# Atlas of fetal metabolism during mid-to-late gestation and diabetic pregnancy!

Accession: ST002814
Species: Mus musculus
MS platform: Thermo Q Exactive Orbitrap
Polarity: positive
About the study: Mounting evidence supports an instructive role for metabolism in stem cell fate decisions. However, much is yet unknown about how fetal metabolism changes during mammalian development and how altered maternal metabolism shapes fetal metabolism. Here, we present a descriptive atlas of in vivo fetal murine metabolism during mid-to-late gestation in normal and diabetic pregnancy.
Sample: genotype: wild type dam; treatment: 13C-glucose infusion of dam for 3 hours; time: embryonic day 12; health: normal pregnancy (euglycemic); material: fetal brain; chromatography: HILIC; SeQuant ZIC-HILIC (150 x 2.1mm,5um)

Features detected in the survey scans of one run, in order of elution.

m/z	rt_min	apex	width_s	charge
185.1276	11.45	2.9e4	28	-
299.2564	11.45	6.1e3	42	-
212.1292	11.51	7.7e4	21	-
603.0211	11.51	4.0e4	21	1
405.0070	11.51	3.6e4	21	-
358.0278	11.51	2.7e4	21	-
601.0747	11.51	2.6e4	21	1
212.0545	11.51	1.7e4	39	-
625.0030	11.51	1.5e4	21	-
422.0334	11.51	1.4e4	21	-
603.0813	11.51	1.4e4	14	-
609.0412	11.51	1.2e4	14	-
598.0648	11.57	1.3e5	21	1
357.2475	11.57	1.1e5	32	1
212.0099	11.57	4.3e4	10	-
604.0849	11.57	4.2e4	18	-
179.1277	11.57	2.2e4	28	-
499.0772	11.57	2.1e4	18	-
174.1593	11.57	1.3e4	35	-
190.1308	11.57	1.0e4	18	-
171.1196	11.57	6.2e3	49	-
215.0755	11.57	5.8e3	49	-
175.1069	11.57	5.6e3	49	-
563.9744	11.63	4.9e4	32	1
562.9909	11.63	2.9e4	28	1
161.1061	11.63	1.9e4	32	-
527.0050	11.63	1.7e4	28	1
212.1377	11.63	1.7e4	32	-
545.9611	11.63	1.3e4	28	-
643.9399	11.63	1.1e4	24	-
116.1068	11.63	9.4e3	53	-
161.1809	11.63	7.8e3	17	-
187.1069	11.63	7.3e3	80	-
165.0698	11.63	7.2e3	59	-
245.1483	11.63	5.8e3	53	-
523.9952	11.68	2.2e5	28	1
372.2141	11.68	8.5e4	24	1
212.0583	11.68	6.6e4	14	-
164.1274	11.68	4.3e4	32	-
183.1095	11.68	3.6e4	28	-
545.9779	11.68	3.5e4	32	-
586.9910	11.68	3.2e4	28	1
243.1565	11.68	2.8e4	25	-
144.1013	11.68	2.7e4	42	-
581.0014	11.68	2.1e4	24	-
585.9566	11.68	1.8e4	28	-
529.0121	11.68	1.6e4	24	-
218.1489	11.68	1.1e4	21	-
541.0214	11.68	7.8e3	17	-
205.1174	11.68	7.7e3	38	-
290.0329	11.68	6.9e3	67	-
583.9231	11.68	6.9e3	25	-
201.1587	11.68	6.2e3	70	-
353.2050	11.68	6.1e3	49	-
621.5660	11.68	6.0e3	21	-
274.2725	11.68	5.6e3	28	-
230.1738	11.68	5.5e3	42	-
153.0499	11.68	5.4e3	45	-
128.0814	11.68	5.3e3	32	-
196.1171	11.74	1.2e5	42	1
162.1117	11.74	3.2e4	17	-
161.1496	11.74	2.0e4	28	-
162.1249	11.74	1.8e4	25	-
205.0918	11.74	1.6e4	25	-
161.1348	11.74	1.6e4	21	-
161.0733	11.74	1.4e4	25	-
561.9416	11.74	9.4e3	25	-
188.1384	11.74	8.6e3	25	-
567.9596	11.74	7.7e3	24	-
143.0479	11.74	5.4e3	56	-
104.0740	11.80	5.3e3	35	-
201.9719	11.86	1.3e4	77	-
162.9062	11.86	1.1e4	32	-
254.1597	11.86	1.1e4	39	-
219.9821	11.86	8.0e3	70	-
154.0855	11.86	6.5e3	42	-
207.1330	11.92	4.5e4	32	-
164.9293	11.92	3.4e4	80	-
220.9240	11.92	2.1e4	84	-
168.9453	11.92	1.9e4	70	-
160.1073	11.92	1.8e4	62	-
487.2105	11.92	1.6e4	25	-
217.9489	11.92	1.4e4	77	-
291.0670	11.92	9.0e3	83	-
405.1974	11.92	8.8e3	84	-
212.0324	11.92	8.7e3	77	-
118.0520	11.92	5.8e3	45	-
128.9531	11.98	5.3e4	73	-
242.9981	11.98	1.1e4	83	-
186.9110	11.98	5.9e3	28	-
242.9058	11.98	5.8e3	56	-
100.0393	11.98	4.6e3	14	-
325.1586	12.04	1.1e5	28	1
137.9833	12.04	2.7e4	77	-
122.0060	12.04	2.6e4	84	-
347.1403	12.04	2.4e4	28	-
120.9719	12.04	2.1e4	70	-
256.0576	12.04	2.0e4	77	-
162.9283	12.04	1.5e4	70	-
274.0555	12.04	1.4e4	70	-
223.9532	12.04	1.3e4	77	-
277.0933	12.04	9.3e3	87	-
273.9585	12.04	9.3e3	39	-
216.0655	12.04	9.3e3	83	-
222.9197	12.04	8.4e3	63	-
136.9492	12.04	6.9e3	56	-
391.9584	12.04	5.8e3	25	-
226.9353	12.04	4.8e3	28	-
193.0939	12.09	5.0e4	45	-
261.1196	12.09	3.8e4	67	-
209.0680	12.09	2.6e4	31	-
144.9268	12.09	2.4e4	77	-
186.9432	12.09	1.9e4	66	-
203.9549	12.09	1.6e4	70	-
202.9207	12.09	1.4e4	67	-
202.0676	12.09	8.5e3	21	-
180.9032	12.09	7.1e3	59	-
400.8853	12.09	6.9e3	28	-
313.9816	12.09	6.7e3	21	-
166.9742	12.09	6.4e3	25	-
322.9084	12.09	6.3e3	25	-
250.9929	12.09	6.2e3	18	-
335.1557	12.09	6.0e3	14	-
244.0321	12.09	4.8e3	21	-
212.1775	12.15	4.5e4	24	-
163.0320	12.15	1.7e4	73	-
275.0895	12.15	1.4e4	70	-
297.9589	12.15	1.1e4	66	-
96.9573	12.15	7.8e3	59	-
274.9926	12.15	7.3e3	56	-
396.9138	12.15	7.1e3	21	-
351.9352	12.15	6.4e3	21	-
198.9423	12.15	6.3e3	25	-
178.9853	12.21	5.7e3	31	-
141.1016	12.21	5.3e3	35	-
209.0738	12.27	5.0e4	17	-
231.0681	12.27	4.1e4	17	-
257.1515	12.27	2.8e4	84	-
266.0772	12.27	2.3e4	24	-
249.0659	12.27	2.2e4	24	-
267.0577	12.27	1.4e4	44	-
147.1677	12.27	7.8e3	31	-
200.2000	12.27	5.0e3	24	-
191.0758	12.32	2.2e5	20	1
84.0810	12.32	9.5e4	14	-
185.0677	12.32	6.2e4	17	-
251.1336	12.32	4.8e4	44	-
359.1621	12.32	4.3e4	17	-
210.1076	12.32	3.9e4	37	-
267.1113	12.32	3.5e4	44	-
226.0850	12.32	3.1e4	37	-
289.0519	12.32	2.7e4	17	-
267.0702	12.32	2.4e4	37	-
337.1679	12.32	2.4e4	13	-
207.0499	12.32	2.1e4	37	-
363.0444	12.32	2.0e4	17	-
353.1453	12.32	1.5e4	27	-
225.0510	12.32	1.2e4	37	-
147.0659	12.38	1.5e5	20	-
147.1361	12.38	8.9e4	27	-
315.1983	12.38	8.6e4	13	-
337.1802	12.38	4.9e4	17	-
315.1860	12.38	4.8e4	20	-
340.1877	12.38	4.5e4	17	-
317.2166	12.38	4.3e4	27	-
212.1353	12.38	4.3e4	37	-
147.1243	12.38	4.0e4	20	-
147.1010	12.38	3.8e4	20	-
413.1622	12.38	2.7e4	13	-
423.1804	12.38	2.7e4	37	-
331.1631	12.38	2.1e4	17	-
710.0731	12.38	1.8e4	33	-
285.0677	12.38	1.4e4	40	-
153.1267	12.38	8.8e3	35	-
148.1092	12.44	2.0e5	27	1
212.0599	12.44	1.5e5	64	1
191.1017	12.44	1.5e5	27	1
212.1045	12.44	1.3e5	34	-
212.1752	12.44	6.7e4	23	-
512.1448	12.44	5.6e4	27	1
399.1423	12.44	2.8e4	117	-
204.1333	12.44	2.3e4	27	-
658.2464	12.44	2.0e4	20	-
112.0755	12.44	1.8e4	30	-
207.0910	12.44	1.8e4	40	-
186.1228	12.44	1.7e4	81	-
636.2533	12.44	1.6e4	20	-
534.1257	12.44	1.6e4	17	-
74.0234	12.44	1.5e4	20	-
274.1746	12.44	1.3e4	62	-
358.1236	12.44	1.2e4	20	-
300.1999	12.44	1.2e4	30	-
652.2302	12.44	1.0e4	13	-
158.0956	12.44	9.7e3	237	-
157.1216	12.44	9.7e3	505	-
92.0707	12.44	8.6e3	441	-
251.0531	12.44	8.4e3	83	-
171.0873	12.44	7.8e3	62	-
279.0918	12.44	7.5e3	34	-
146.1169	12.44	7.3e3	123	-
392.2852	12.44	6.8e3	113	-
147.1060	12.49	1.6e5	27	-
490.1627	12.49	1.6e5	23	1
147.1603	12.49	1.4e5	20	1
339.1014	12.49	1.1e5	20	1
213.0933	12.49	8.9e4	57	-
789.2478	12.49	8.4e4	17	1
129.1017	12.49	7.9e4	23	-
276.0698	12.49	7.7e4	20	-
147.0877	12.49	7.2e4	23	-
194.0438	12.49	7.0e4	17	-
147.1378	12.49	5.3e4	20	-
286.0540	12.49	5.2e4	20	-
147.1029	12.49	4.3e4	30	-
258.0594	12.49	4.2e4	20	-
679.2663	12.49	3.3e4	17	-
533.1618	12.49	3.1e4	20	-
385.2424	12.49	3.1e4	23	-
257.1482	12.49	3.1e4	20	-
506.1264	12.49	3.0e4	23	-
382.1983	12.49	2.7e4	33	-
212.1381	12.49	2.7e4	57	-
432.2539	12.49	1.7e4	23	-
130.1013	12.49	1.7e4	20	-
225.0889	12.49	1.4e4	30	-
394.1872	12.49	1.2e4	70	-
80.5180	12.49	1.2e4	13	-
439.2083	12.49	1.2e4	13	-
384.2189	12.49	1.1e4	27	-
173.1085	12.49	1.1e4	30	-
113.0708	12.49	1.0e4	218	-
358.2702	12.49	9.1e3	17	-
142.1220	12.49	8.2e3	462	-
505.2190	12.49	7.5e3	17	-
161.0913	12.49	7.2e3	51	-
147.0637	12.54	1.8e5	20	1
360.0306	12.54	1.7e5	20	1
212.1262	12.54	1.5e5	40	1
660.1693	12.54	1.4e5	17	1
425.1376	12.54	1.1e5	20	1
152.0466	12.54	1.0e5	896	-
212.0134	12.54	8.7e4	13	-
326.0884	12.54	5.0e4	20	-
687.1071	12.54	4.4e4	20	-
147.0977	12.54	4.4e4	27	-
322.0113	12.54	4.0e4	20	-
353.1170	12.54	3.6e4	20	-
492.1370	12.54	3.5e4	20	-
492.1808	12.54	3.4e4	16	-
322.1339	12.54	3.4e4	20	-
216.6306	12.54	3.3e4	23	-
367.1325	12.54	3.3e4	20	-
681.0950	12.54	3.1e4	13	-
212.0685	12.54	3.0e4	23	-
571.1171	12.54	2.3e4	16	-
130.0493	12.54	2.2e4	40	-
327.0919	12.54	2.2e4	13	-
212.1202	12.54	2.2e4	50	-
262.0491	12.54	2.1e4	23	-
833.2079	12.54	1.7e4	13	-
621.3141	12.54	1.3e4	27	-
166.0489	12.54	1.1e4	64	-
206.1015	12.54	1.1e4	221	-
253.1786	12.54	1.0e4	235	-
104.0424	12.54	9.6e3	27	-
154.0856	12.54	9.6e3	26	-
855.1900	12.54	8.1e3	17	-
156.1376	12.54	8.0e3	55	-
177.1014	12.54	8.0e3	23	-
251.1587	12.60	1.3e5	26	-
147.0945	12.60	1.1e5	16	-
257.1788	12.60	1.1e5	26	-
366.0386	12.60	9.1e4	33	1
212.0636	12.60	8.1e4	16	-
212.0096	12.60	6.5e4	23	-
252.1622	12.60	4.8e4	26	-
385.0705	12.60	4.7e4	26	1
253.1654	12.60	3.2e4	26	-
401.0479	12.60	3.0e4	26	-
254.1686	12.60	2.3e4	26	-
229.1533	12.60	2.0e4	36	-
407.0526	12.60	1.9e4	30	-
348.0704	12.60	1.7e4	26	-
382.0126	12.60	1.5e4	23	-
128.0702	12.60	1.5e4	74	-
442.0203	12.60	8.8e3	20	-
247.1767	12.60	8.6e3	20	-
299.2562	12.60	7.6e3	54	-
250.0496	12.66	1.0e5	89	-
174.1230	12.66	5.8e4	20	-
157.1692	12.66	1.4e4	74	-
464.0018	12.66	9.8e3	13	-
240.1695	12.66	9.6e3	81	-
226.1788	12.66	9.0e3	109	-
134.0805	12.66	8.6e3	344	-
139.1112	12.66	7.5e3	36	-
388.0202	12.71	2.3e4	30	-
150.0754	12.71	1.2e4	455	-
423.0297	12.71	1.2e4	23	-
464.0153	12.71	1.2e4	23	-
216.1222	12.71	9.6e3	474	-
242.1565	12.71	9.3e3	508	-
212.1046	12.77	9.1e4	218	-
231.0681	12.77	2.8e4	23	-
429.0342	12.77	8.8e3	17	-
169.0852	12.77	8.1e3	325	-
370.2314	12.77	8.0e3	341	-
314.1771	12.77	7.5e3	20	-
117.1020	12.77	6.9e3	365	-
271.2252	12.82	7.5e3	318	-
175.1449	12.88	1.9e5	27	-
175.1413	12.88	1.2e5	20	-
175.0581	12.88	8.5e4	33	1
212.1297	12.88	8.4e4	23	-
70.0648	12.88	4.2e4	23	-
195.0641	12.88	1.0e4	365	-
264.1578	12.88	8.4e3	324	-
428.0346	12.88	6.9e3	33	-
138.0543	12.88	6.3e3	72	-
175.0931	12.93	2.1e5	30	1
175.1792	12.93	1.5e5	23	1
175.1080	12.93	7.5e4	37	-
175.1056	12.93	4.1e4	30	-
178.1281	12.93	3.9e4	33	-
257.1480	12.93	2.7e4	239	-
130.0970	12.93	2.6e4	30	-
253.0949	12.93	1.9e4	30	-
235.0970	12.93	1.2e4	24	-
179.1311	12.93	1.0e4	23	-
621.3155	12.93	8.5e3	30	-
249.1949	12.93	7.5e3	37	-
220.1317	12.93	7.2e3	156	-
158.0917	12.99	1.5e5	30	1
219.0817	12.99	1.3e5	27	1
219.1075	12.99	5.5e4	23	-
70.0649	12.99	4.0e4	24	-
237.0798	12.99	3.5e4	27	-
349.2287	12.99	3.3e4	17	-
371.2105	12.99	2.7e4	17	-
254.0910	12.99	2.4e4	27	-
213.0736	12.99	2.4e4	23	-
317.0580	12.99	2.1e4	20	-
179.0897	12.99	1.6e4	27	-
157.1077	12.99	1.2e4	30	-
408.1862	12.99	1.1e4	20	-
73.0632	12.99	1.1e4	24	-
319.0284	12.99	9.9e3	13	-
240.1110	12.99	9.8e3	17	-
180.0734	12.99	7.8e3	13	-
200.1827	12.99	7.3e3	435	-
190.9565	12.99	7.1e3	201	-
136.0751	12.99	7.0e3	321	-
331.0004	12.99	7.0e3	128	-
330.2003	12.99	6.9e3	308	-
206.1382	12.99	6.7e3	318	-
82.0140	12.99	6.4e3	239	-
81.0450	12.99	6.4e3	13	-
175.1024	13.04	9.2e4	20	-
175.1284	13.04	8.6e4	27	-
175.1357	13.04	7.8e4	13	-
175.1508	13.04	7.1e4	20	-
175.1306	13.04	5.3e4	23	-
238.1135	13.04	4.9e4	30	-
175.0845	13.04	4.2e4	20	-
212.0728	13.04	3.4e4	41	-
212.1079	13.04	3.0e4	321	-
295.0761	13.04	2.3e4	30	-
259.0740	13.04	1.7e4	27	-
235.0555	13.04	1.6e4	24	-
212.0484	13.04	1.4e4	20	-
391.0504	13.04	1.2e4	27	-
393.1917	13.04	1.2e4	17	-
313.0735	13.04	1.1e4	20	-
277.1977	13.04	1.1e4	309	-
87.0786	13.04	1.1e4	23	-
295.1174	13.04	9.0e3	20	-
201.1586	13.04	8.7e3	331	-
178.9853	13.04	8.6e3	225	-
180.9032	13.04	7.1e3	163	-
462.1437	13.04	6.6e3	34	-
118.0497	13.04	6.5e3	304	-
197.1526	13.04	6.1e3	117	-
159.1011	13.04	5.2e3	41	-
175.1118	13.10	1.7e5	33	-
146.1645	13.10	9.5e4	524	-
175.1810	13.10	6.9e4	24	-
175.1330	13.10	5.5e4	34	-
255.0962	13.10	3.8e4	37	-
187.0955	13.10	1.2e4	238	-
180.1010	13.10	1.1e4	218	-
277.0717	13.10	1.0e4	20	-
396.9119	13.10	9.4e3	260	-
190.1432	13.10	9.2e3	33	-
229.1983	13.10	8.4e3	331	-
128.0814	13.10	7.6e3	51	-
183.1371	13.10	5.6e3	34	-
123.0400	13.15	1.0e5	512	1
175.0957	13.15	5.8e4	27	-
176.1464	13.15	1.5e4	37	-
200.1636	13.15	1.1e4	488	-
